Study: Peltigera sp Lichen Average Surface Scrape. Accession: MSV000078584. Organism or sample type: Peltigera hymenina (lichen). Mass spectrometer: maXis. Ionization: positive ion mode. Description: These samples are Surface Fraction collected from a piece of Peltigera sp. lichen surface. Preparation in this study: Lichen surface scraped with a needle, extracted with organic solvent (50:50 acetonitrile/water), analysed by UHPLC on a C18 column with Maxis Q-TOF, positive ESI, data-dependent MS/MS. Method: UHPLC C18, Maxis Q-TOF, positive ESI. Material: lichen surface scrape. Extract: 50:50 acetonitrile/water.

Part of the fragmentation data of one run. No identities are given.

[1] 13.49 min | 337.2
> 30 % at m/z 337.2.
5–30 % at m/z 335.2; 306.8; 259.1; 243.8; 239.2; 204.1; 197.4; 129.1; 125.0.

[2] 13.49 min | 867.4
> 30 % at m/z 454.2; 453.2.
5–30 % at m/z 455.2; 437.2.
≤ 5 % at m/z 453.1; 443.8; 438.2; 291.8; 290.3; 229.1.

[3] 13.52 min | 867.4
> 30 % at m/z 453.2.
5–30 % at m/z 455.2; 454.2.
≤ 5 % at m/z 456.2; 446.3; 441.5; 440.4; 317.9; 280.4; 93.3.

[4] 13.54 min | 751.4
> 30 % at m/z 437.2; 337.2.
5–30 % at m/z 438.2; 338.2; 337.0.
≤ 5 % at m/z 306.9; 267.4; 213.9; 180.0; 173.8.

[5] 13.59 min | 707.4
> 30 % at m/z 438.2; 437.2.
5–30 % at m/z 658.1; 573.8; 439.2; 434.6; 293.2; 186.3; 149.8.
≤ 5 % at m/z 437.1.

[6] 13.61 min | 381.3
> 30 % at m/z 381.3.
5–30 % at m/z 171.1.
≤ 5 % at m/z 381.1; 281.7; 277.6; 273.1; 268.2; 244.1; 201.9; 173.1.

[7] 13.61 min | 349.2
> 30 % at m/z 349.2.
5–30 % at m/z 348.9; 327.3; 327.1; 309.2; 300.9; 257.9; 233.5; 229.3; 112.1.

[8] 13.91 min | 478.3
> 30 % at m/z 337.3.
5–30 % at m/z 478.3; 462.4; 460.3; 421.3; 338.3; 321.3; 294.2; 268.5; 114.8.

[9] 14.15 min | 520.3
> 30 % at m/z 520.3; 184.1.
5–30 % at m/z 518.3; 477.9; 472.3; 267.1; 258.1; 186.2; 185.1; 123.9.

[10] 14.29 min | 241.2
> 30 % at m/z 241.2.
5–30 % at m/z 239.2; 226.9; 218.1; 83.1; 79.3.
≤ 5 % at m/z 197.1; 180.0; 155.8; 112.2.

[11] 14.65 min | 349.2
> 30 % at m/z 349.2.
5–30 % at m/z 349.1; 347.3; 347.2; 291.1; 252.6; 217.0; 167.0; 123.1; 103.8.

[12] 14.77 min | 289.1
> 30 % at m/z 289.2; 233.1.
5–30 % at m/z 281.9; 247.9; 227.2; 201.2; 133.1; 129.4; 121.0; 52.7.

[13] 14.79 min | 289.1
> 30 % at m/z 289.2; 233.1.
5–30 % at m/z 289.2; 287.2; 251.1; 243.9; 234.1; 231.5; 220.2; 200.6.

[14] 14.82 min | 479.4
> 30 % at m/z 479.4; 461.4.
5–30 % at m/z 479.4; 476.3; 462.4; 429.5; 421.4; 322.3; 321.3; 300.3.

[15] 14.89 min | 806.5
> 30 % at m/z 806.5.
5–30 % at m/z 803.6; 757.3; 734.8; 685.9; 456.6; 301.2; 226.9; 179.1; 163.0.

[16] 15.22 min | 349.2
> 30 % at m/z 349.2.
5–30 % at m/z 348.9; 347.7; 329.1; 297.5; 265.4; 263.2; 205.2; 139.0; 82.8.

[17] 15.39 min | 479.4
> 30 % at m/z 479.4; 461.4.
5–30 % at m/z 479.3; 477.3; 463.4; 462.4; 422.4; 421.4; 321.3; 111.1.

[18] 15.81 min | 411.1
> 30 % at m/z 411.1.
5–30 % at m/z 411.3; 411.3.
≤ 5 % at m/z 395.3; 371.2; 279.1; 278.2; 252.7; 224.6; 61.2.

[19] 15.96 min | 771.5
> 30 % at m/z 771.5.
5–30 % at m/z 768.5; 739.5; 517.1; 494.4; 281.9; 207.0; 177.0; 136.1; 61.7.

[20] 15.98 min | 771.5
> 30 % at m/z 771.5.
5–30 % at m/z 768.6; 493.3; 475.4; 347.2.
≤ 5 % at m/z 520.3; 351.1; 296.9; 227.0; 159.0.

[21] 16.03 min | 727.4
> 30 % at m/z 727.5.
≤ 5 % at m/z 727.4; 727.3; 725.8; 642.4; 571.1; 542.4; 184.1; 151.1; 100.9.

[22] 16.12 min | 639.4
> 30 % at m/z 639.4.
≤ 5 % at m/z 592.4; 573.1; 535.9; 507.3; 404.2; 169.1; 157.1; 155.1; 142.1.

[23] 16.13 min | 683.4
> 30 % at m/z 683.4.
≤ 5 % at m/z 681.2; 679.5; 622.4; 547.5; 537.9; 327.9; 287.1; 248.2; 215.1.

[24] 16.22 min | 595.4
> 30 % at m/z 595.4.
≤ 5 % at m/z 595.5; 595.3; 593.5; 585.2; 576.8; 537.0; 509.3; 282.9; 199.1.

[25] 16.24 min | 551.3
> 30 % at m/z 551.4.
5–30 % at m/z 465.3.
≤ 5 % at m/z 511.0; 482.8; 449.1; 419.2; 369.1; 357.1; 243.1; 220.1.

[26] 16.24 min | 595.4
> 30 % at m/z 595.4.
≤ 5 % at m/z 595.2; 591.8; 538.5; 523.1; 509.3; 476.5; 396.3; 271.1; 88.8.

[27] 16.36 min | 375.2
> 30 % at m/z 375.2.
5–30 % at m/z 375.3; 318.2; 267.3; 240.2; 179.0; 161.0; 152.0; 151.7; 61.8.

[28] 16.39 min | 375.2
> 30 % at m/z 375.3.
5–30 % at m/z 373.2; 317.6; 238.9; 227.1; 208.0; 55.1.
≤ 5 % at m/z 373.3; 331.2; 128.2.

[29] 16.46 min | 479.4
> 30 % at m/z 479.4; 461.4.
5–30 % at m/z 462.4; 461.5; 424.4; 423.4; 421.4; 321.3; 225.1; 125.1.

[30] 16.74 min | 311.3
> 30 % at m/z 311.3; 309.2.
5–30 % at m/z 309.1; 309.0; 296.2; 252.1; 203.0; 197.7; 57.2; 49.9.

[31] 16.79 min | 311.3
> 30 % at m/z 311.3; 309.2.
5–30 % at m/z 309.1; 298.4; 286.9; 254.7; 226.7; 149.1; 136.7; 120.3.

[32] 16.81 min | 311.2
> 30 % at m/z 311.3.
5–30 % at m/z 309.2; 301.2; 265.2; 181.1; 157.8; 127.2; 109.1; 105.1; 104.4.

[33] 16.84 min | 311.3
> 30 % at m/z 311.3; 309.2.
5–30 % at m/z 309.1; 309.1; 298.1; 293.2; 174.7; 127.6; 90.1; 70.5.

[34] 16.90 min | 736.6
> 30 % at m/z 736.6; 498.4; 474.4; 236.2.
5–30 % at m/z 500.4; 475.4; 457.4; 401.2; 208.2; 89.6.

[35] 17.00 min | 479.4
> 30 % at m/z 479.4.
5–30 % at m/z 463.4; 462.4; 461.4; 421.4; 321.3; 293.4; 225.1; 186.3; 125.1.

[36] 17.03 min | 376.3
> 30 % at m/z 376.3.
5–30 % at m/z 376.2; 331.2; 324.9; 289.2; 238.5; 200.9; 176.0; 172.1; 169.0.

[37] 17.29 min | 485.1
> 30 % at m/z 485.1.
≤ 5 % at m/z 485.0; 483.3; 483.2; 482.8; 482.4; 482.3; 482.3; 455.8; 452.9.

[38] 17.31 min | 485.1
> 30 % at m/z 485.1.
≤ 5 % at m/z 485.4; 485.2; 483.4; 483.3; 482.8; 482.3; 444.9; 357.4; 274.2.

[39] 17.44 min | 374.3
> 30 % at m/z 374.3.
5–30 % at m/z 371.2; 355.7; 309.2; 307.1; 305.2; 234.0; 159.0; 126.1; 97.0.

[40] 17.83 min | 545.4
> 30 % at m/z 545.4.
5–30 % at m/z 543.1; 542.8; 514.7; 429.3; 407.8; 377.3; 273.2; 247.8; 233.1.

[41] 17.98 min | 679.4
> 30 % at m/z 679.4.
5–30 % at m/z 677.4; 660.6; 615.0; 401.2; 247.8.
≤ 5 % at m/z 253.3; 219.2; 147.2; 146.1.

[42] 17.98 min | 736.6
> 30 % at m/z 736.6; 474.4; 236.1.
5–30 % at m/z 736.5; 600.5; 499.4; 498.4; 480.4; 475.4; 319.7.

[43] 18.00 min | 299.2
> 30 % at m/z 299.2.
5–30 % at m/z 297.2; 283.2; 233.4; 188.9; 184.9; 168.6; 125.1; 100.9; 46.2.

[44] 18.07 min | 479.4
> 30 % at m/z 479.4; 461.4.
5–30 % at m/z 454.4; 445.8; 444.3; 422.4; 421.4; 343.2; 321.3; 103.1.

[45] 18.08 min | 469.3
> 30 % at m/z 469.3.
5–30 % at m/z 467.8; 467.3; 449.1; 408.2; 337.1; 266.0; 217.1; 159.0; 137.1.

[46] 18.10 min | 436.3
> 30 % at m/z 436.3.
5–30 % at m/z 436.4; 436.3; 357.4; 287.1; 203.8.
≤ 5 % at m/z 301.2; 211.2; 185.6; 123.3.

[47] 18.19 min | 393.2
> 30 % at m/z 393.2.
5–30 % at m/z 325.2.
≤ 5 % at m/z 326.2; 296.1; 209.1; 148.3; 138.9; 106.1; 87.7; 75.2.

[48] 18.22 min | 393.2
> 30 % at m/z 393.2; 325.2.
5–30 % at m/z 326.2; 320.5.
≤ 5 % at m/z 391.2; 391.2; 390.3; 355.2; 346.8; 185.8.

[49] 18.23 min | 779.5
> 30 % at m/z 779.5; 184.1.
5–30 % at m/z 734.6; 636.3; 552.4; 152.1; 133.1; 119.9; 50.3; 48.7.

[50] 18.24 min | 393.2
> 30 % at m/z 393.2.
5–30 % at m/z 373.3; 326.2; 325.2; 130.0.
≤ 5 % at m/z 391.3; 391.2; 227.0; 137.6; 96.1.

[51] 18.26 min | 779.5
> 30 % at m/z 779.5; 184.1.
5–30 % at m/z 779.2; 776.8; 697.6; 690.0; 654.4; 641.1; 135.2; 126.5.

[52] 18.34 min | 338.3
> 30 % at m/z 338.3.
5–30 % at m/z 336.2; 332.0; 321.3; 303.3; 254.2; 240.2; 165.2; 119.8; 95.1.

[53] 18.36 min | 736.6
> 30 % at m/z 736.6; 736.5; 474.4; 236.1.
5–30 % at m/z 734.5; 498.4; 480.4; 475.4; 456.4; 226.9.

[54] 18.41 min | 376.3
> 30 % at m/z 376.3.
5–30 % at m/z 189.5.
≤ 5 % at m/z 374.3; 374.3; 309.2; 288.0; 278.2; 260.9; 211.0; 158.0.

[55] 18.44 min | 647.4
> 30 % at m/z 647.4.
5–30 % at m/z 645.6; 596.8; 514.9; 491.5; 362.9; 360.3; 309.2; 254.2; 61.4.

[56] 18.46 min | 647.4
> 30 % at m/z 647.4.
5–30 % at m/z 645.4; 644.5; 643.9; 313.2; 310.2; 217.1; 179.0; 159.0; 52.6.

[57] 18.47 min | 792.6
> 30 % at m/z 456.3; 455.3.
5–30 % at m/z 457.3; 456.3; 135.0.
≤ 5 % at m/z 379.2; 252.9; 227.2; 130.0; 55.9.

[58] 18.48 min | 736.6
> 30 % at m/z 736.6; 474.4.
5–30 % at m/z 736.5; 736.5; 734.5; 480.4; 400.2; 399.2; 266.0; 217.1.

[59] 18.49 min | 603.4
> 30 % at m/z 603.4.
5–30 % at m/z 603.2; 601.4; 600.5; 545.4; 401.9; 217.1; 173.3; 109.1; 69.0.

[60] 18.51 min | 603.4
> 30 % at m/z 603.4.
5–30 % at m/z 601.4; 601.3; 520.7; 389.2; 362.9; 266.0; 265.2; 222.0; 173.1.

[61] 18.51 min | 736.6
> 30 % at m/z 736.6; 401.2; 399.2.
5–30 % at m/z 736.5; 498.4; 475.4; 474.4; 400.2; 236.1; 227.0.

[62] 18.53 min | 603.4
> 30 % at m/z 603.4.
5–30 % at m/z 601.5; 431.2; 401.9; 173.1; 171.1; 130.0; 91.0.
≤ 5 % at m/z 601.2; 398.2.

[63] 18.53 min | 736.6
> 30 % at m/z 736.6; 474.4.
5–30 % at m/z 736.5; 498.4; 480.4; 475.4; 456.4; 400.2; 399.2; 236.1.

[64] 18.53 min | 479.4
> 30 % at m/z 479.4; 461.4; 321.3.
5–30 % at m/z 479.3; 463.4; 462.4; 421.4; 225.1; 217.1; 125.1.

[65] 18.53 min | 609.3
> 30 % at m/z 609.3.
5–30 % at m/z 606.4; 591.3; 550.3; 532.2; 531.2; 521.3; 515.2; 476.2; 226.9.

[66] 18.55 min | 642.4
> 30 % at m/z 642.4.
5–30 % at m/z 642.3; 583.9; 371.2; 360.3; 359.2; 334.0; 302.1; 243.0; 226.9.

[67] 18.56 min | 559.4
> 30 % at m/z 559.4.
5–30 % at m/z 559.5; 557.5; 557.4; 557.3; 555.9; 553.3; 513.4; 474.0; 217.1.

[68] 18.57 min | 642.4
> 30 % at m/z 642.4.
5–30 % at m/z 642.3; 640.5; 639.4; 606.4; 575.1; 507.1; 483.2; 309.2; 301.1.

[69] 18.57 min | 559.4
> 30 % at m/z 559.4.
5–30 % at m/z 559.3; 559.1; 555.8; 493.8; 303.7; 266.0; 218.9; 177.1; 159.0.

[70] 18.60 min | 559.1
> 30 % at m/z 559.4; 559.1.
≤ 5 % at m/z 559.5; 554.3; 519.8; 514.4; 509.3; 404.1; 355.1; 159.2.

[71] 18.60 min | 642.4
> 30 % at m/z 642.4.
5–30 % at m/z 619.8; 449.5; 371.2; 360.3; 318.3; 301.0; 226.9; 218.9; 92.9.

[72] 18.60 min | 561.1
> 30 % at m/z 561.1; 559.4; 559.1.
≤ 5 % at m/z 561.5; 561.4; 542.9; 447.1; 348.8; 334.8; 135.0.

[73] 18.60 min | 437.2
> 30 % at m/z 437.2.
5–30 % at m/z 422.4; 371.2; 358.4; 357.4; 341.1; 321.9; 321.8; 285.3; 149.1.

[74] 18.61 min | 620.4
> 30 % at m/z 620.4; 618.4.
5–30 % at m/z 617.9; 617.5; 552.5; 470.0; 449.4; 430.9; 227.0; 107.7.

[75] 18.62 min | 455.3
> 30 % at m/z 455.3.
5–30 % at m/z 455.4; 452.3; 413.3; 396.4; 381.3; 373.2; 301.3; 257.3; 182.0.

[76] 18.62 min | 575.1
> 30 % at m/z 575.1.
5–30 % at m/z 573.5; 533.4; 439.1; 371.2; 324.7; 305.0; 273.2; 173.1; 123.2.

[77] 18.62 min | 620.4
> 30 % at m/z 620.4.
5–30 % at m/z 620.8; 620.5; 618.1; 618.0; 617.4; 617.1; 340.4; 159.0; 96.1.

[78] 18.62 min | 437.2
> 30 % at m/z 437.2.
5–30 % at m/z 437.3; 396.4; 371.2; 369.2; 357.1; 327.3; 301.1; 141.2; 90.7.

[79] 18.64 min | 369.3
> 30 % at m/z 369.3.
5–30 % at m/z 369.4; 367.3; 356.1; 355.1.
≤ 5 % at m/z 369.0; 367.2; 301.2; 285.0; 216.2.

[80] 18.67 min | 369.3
> 30 % at m/z 369.3.
5–30 % at m/z 367.2.
≤ 5 % at m/z 369.2; 367.3; 367.2; 355.1; 337.7; 300.1; 283.3; 192.2.

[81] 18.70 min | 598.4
> 30 % at m/z 598.4.
5–30 % at m/z 598.3; 562.4; 465.2; 430.9; 362.9; 227.0; 217.2; 173.1; 154.0.

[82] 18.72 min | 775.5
> 30 % at m/z 775.5.
5–30 % at m/z 711.5; 495.3; 437.2; 301.0; 266.0; 229.2; 227.0; 188.1; 159.1.

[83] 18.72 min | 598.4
> 30 % at m/z 598.4.
5–30 % at m/z 598.5; 596.5; 596.4; 595.5; 396.2; 240.4; 226.9; 189.1; 151.1.

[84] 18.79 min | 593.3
> 30 % at m/z 593.3; 533.3.
5–30 % at m/z 565.3; 505.2; 492.3; 462.2; 461.2; 460.2; 320.9; 173.1.

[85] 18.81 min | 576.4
> 30 % at m/z 576.4.
5–30 % at m/z 574.4; 573.4; 507.1; 441.3; 371.2; 261.1; 227.0; 173.1; 131.8.

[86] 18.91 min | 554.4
> 30 % at m/z 554.4.
5–30 % at m/z 486.3; 485.4; 452.3; 422.9; 407.0; 299.3; 174.5; 173.1; 102.4.

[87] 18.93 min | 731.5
> 30 % at m/z 731.5.
5–30 % at m/z 731.7; 729.5; 729.0; 474.4; 455.3; 430.9; 261.1; 226.9; 159.0.

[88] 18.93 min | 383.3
> 30 % at m/z 383.3.
5–30 % at m/z 383.4; 383.2; 383.2; 365.3; 317.2; 313.2; 211.4; 200.6; 93.0.

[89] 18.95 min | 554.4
> 30 % at m/z 554.4.
5–30 % at m/z 301.2; 173.1.
≤ 5 % at m/z 552.6; 543.9; 509.8; 434.0; 328.2; 304.7; 266.0.

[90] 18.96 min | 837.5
> 30 % at m/z 837.6.
5–30 % at m/z 834.8; 437.2; 408.3; 362.9; 301.2; 226.9; 221.2; 173.1; 159.0.

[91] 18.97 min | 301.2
> 30 % at m/z 301.2.
5–30 % at m/z 301.1; 283.2.
≤ 5 % at m/z 299.1; 297.9; 223.5; 154.5; 98.7; 55.1; 50.6.

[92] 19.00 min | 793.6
> 30 % at m/z 793.5; 409.3; 408.3; 266.2; 250.2; 221.2.
5–30 % at m/z 791.7; 251.2; 220.2; 150.1.

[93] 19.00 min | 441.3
> 30 % at m/z 441.3.
5–30 % at m/z 438.8; 438.2; 438.2; 400.2; 371.2; 320.2; 273.1; 259.9; 186.9.

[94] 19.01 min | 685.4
> 30 % at m/z 685.4.
5–30 % at m/z 685.6; 683.7; 683.6; 683.4; 662.4; 408.3; 301.2; 250.2; 217.1.

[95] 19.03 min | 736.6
> 30 % at m/z 736.6.
5–30 % at m/z 736.7; 734.5; 498.4; 475.4; 474.4; 430.9; 237.2; 236.1; 226.9.

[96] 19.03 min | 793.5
> 30 % at m/z 793.5.
5–30 % at m/z 793.7; 791.7; 688.3; 455.3; 430.9; 362.9; 264.0; 227.0; 136.1.

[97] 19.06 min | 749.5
> 30 % at m/z 749.5.
5–30 % at m/z 746.5; 691.5; 437.2; 369.1; 284.0; 266.0; 227.0; 224.8; 89.9.

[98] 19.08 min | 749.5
> 30 % at m/z 749.5.
5–30 % at m/z 749.6; 747.6; 711.0; 442.9; 430.9; 423.2; 362.9; 329.3; 226.9.

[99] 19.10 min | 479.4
> 30 % at m/z 479.4; 461.4.
5–30 % at m/z 477.2; 462.4; 441.3; 421.4; 371.2; 321.3; 261.1; 217.1.

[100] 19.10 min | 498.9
> 30 % at m/z 227.0.
5–30 % at m/z 497.3; 497.3; 496.8; 459.4; 455.3; 439.3; 409.3; 159.0; 147.1.

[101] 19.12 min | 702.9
> 30 % at m/z 699.7; 498.9; 432.9; 430.9; 362.9; 226.9; 159.0.
5–30 % at m/z 700.5; 662.8; 160.0.

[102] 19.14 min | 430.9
> 30 % at m/z 227.0.
5–30 % at m/z 429.3; 428.3; 418.4; 413.4; 329.3; 176.5; 159.0; 132.4; 97.5.

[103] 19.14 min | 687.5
> 30 % at m/z 687.5; 685.4.
5–30 % at m/z 685.6; 683.1; 650.4; 601.2; 548.5; 227.0; 159.0; 109.1.

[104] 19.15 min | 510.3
> 30 % at m/z 510.3.
5–30 % at m/z 508.8; 508.5; 508.5; 461.3; 442.3; 371.2; 354.6; 326.5; 265.5.

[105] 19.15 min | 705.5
> 30 % at m/z 705.5.
5–30 % at m/z 641.1; 640.5; 639.5; 502.2; 431.9; 430.9; 362.9; 305.2; 227.0.

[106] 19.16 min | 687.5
> 30 % at m/z 687.5.
5–30 % at m/z 685.4; 226.9.
≤ 5 % at m/z 687.6; 685.6; 684.2; 667.6; 362.9; 332.8; 266.0.

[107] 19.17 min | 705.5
> 30 % at m/z 705.5; 639.5; 227.0.
5–30 % at m/z 688.7; 567.0; 566.9; 430.9; 362.9; 357.1; 159.0.

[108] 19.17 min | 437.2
> 30 % at m/z 437.2.
5–30 % at m/z 435.4; 421.4; 371.2; 357.4; 357.2; 340.2; 329.3; 283.3; 134.9.

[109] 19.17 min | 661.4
> 30 % at m/z 661.4.
5–30 % at m/z 659.5; 658.9; 657.5; 527.6; 510.3; 349.2; 311.1; 249.1; 157.1.

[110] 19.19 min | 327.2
> 30 % at m/z 327.2.
5–30 % at m/z 296.6; 262.1; 261.1; 239.3; 198.1; 193.1; 134.8; 133.0; 73.9.

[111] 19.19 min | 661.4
> 30 % at m/z 661.4.
5–30 % at m/z 658.5; 623.0; 604.6; 510.3; 439.2; 401.9; 226.9; 217.1; 108.0.

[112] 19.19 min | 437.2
> 30 % at m/z 437.2.
5–30 % at m/z 437.4; 435.3; 423.4; 397.2; 371.2; 301.0; 217.1; 189.0; 108.1.

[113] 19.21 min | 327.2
> 30 % at m/z 327.2.
5–30 % at m/z 325.3; 261.1.
≤ 5 % at m/z 305.4; 261.8; 249.2; 237.9; 177.1; 123.8; 82.0.

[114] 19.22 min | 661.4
> 30 % at m/z 661.4.
5–30 % at m/z 658.5; 658.4; 607.4; 525.0; 510.4; 509.4; 486.8; 455.8; 362.9.

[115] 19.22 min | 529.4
> 30 % at m/z 529.4; 463.2.
5–30 % at m/z 529.6; 527.4; 521.4; 445.1; 353.1; 327.2; 253.2; 159.0.

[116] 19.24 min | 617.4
> 30 % at m/z 617.4.
5–30 % at m/z 617.5; 617.5; 615.5; 543.5; 481.4; 278.1; 227.0; 217.1; 217.0.

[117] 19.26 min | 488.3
> 30 % at m/z 488.3.
5–30 % at m/z 486.3; 485.3; 479.4; 385.2; 383.2; 355.1; 249.1; 173.1; 139.0.

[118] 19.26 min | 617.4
> 30 % at m/z 617.4.
5–30 % at m/z 617.6; 617.5; 615.5; 613.4; 463.4; 362.9; 318.3; 217.1; 173.1.
